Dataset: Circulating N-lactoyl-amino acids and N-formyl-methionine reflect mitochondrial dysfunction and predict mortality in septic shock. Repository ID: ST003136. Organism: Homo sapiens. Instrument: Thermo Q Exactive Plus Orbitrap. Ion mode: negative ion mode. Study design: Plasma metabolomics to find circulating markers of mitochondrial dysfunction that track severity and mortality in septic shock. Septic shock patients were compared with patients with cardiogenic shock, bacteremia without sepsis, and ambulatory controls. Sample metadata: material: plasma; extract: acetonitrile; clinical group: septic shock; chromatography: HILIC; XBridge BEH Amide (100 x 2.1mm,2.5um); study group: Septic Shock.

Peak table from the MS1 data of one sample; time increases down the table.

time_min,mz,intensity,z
5.32,209.067,1.3e5,-
5.32,115.003,7.1e4,-
5.32,84.029,4.2e4,-
5.34,159.077,7.8e5,-
5.34,340.580,1.1e5,-
5.34,143.107,7.4e4,-
5.36,88.041,2.8e5,-
5.36,157.062,2.5e5,-
5.36,236.861,2.2e5,-
5.36,84.009,1.5e5,-
5.36,334.839,9.4e4,-
5.36,160.061,8.1e4,-
5.36,172.958,6.2e4,-
5.38,85.004,6.9e5,-
5.38,269.088,3.3e5,-
5.38,180.087,1.3e5,-
5.38,118.005,4.4e4,-
5.40,343.074,7.5e5,-
5.40,181.072,4.4e5,-
5.40,190.011,3.1e5,-
5.40,200.033,2.3e5,-
5.40,277.033,2.2e5,-
5.40,283.053,1.9e5,-
5.40,217.012,1.6e5,-
5.40,435.031,1.5e5,-
5.40,172.001,1.5e5,-
5.40,168.991,1.4e5,-
5.40,233.007,1.2e5,-
5.40,392.937,1.2e5,-
5.40,441.051,1.0e5,-
5.40,123.056,4.5e4,-
5.42,156.981,8.8e5,-
5.42,187.001,6.9e5,-
5.42,238.994,5.2e5,-
5.42,156.979,4.5e5,-
5.42,492.855,2.4e5,-
5.42,144.973,2.2e5,-
5.42,134.943,1.3e5,-
5.42,294.960,8.6e4,-
5.44,156.926,7.8e5,-
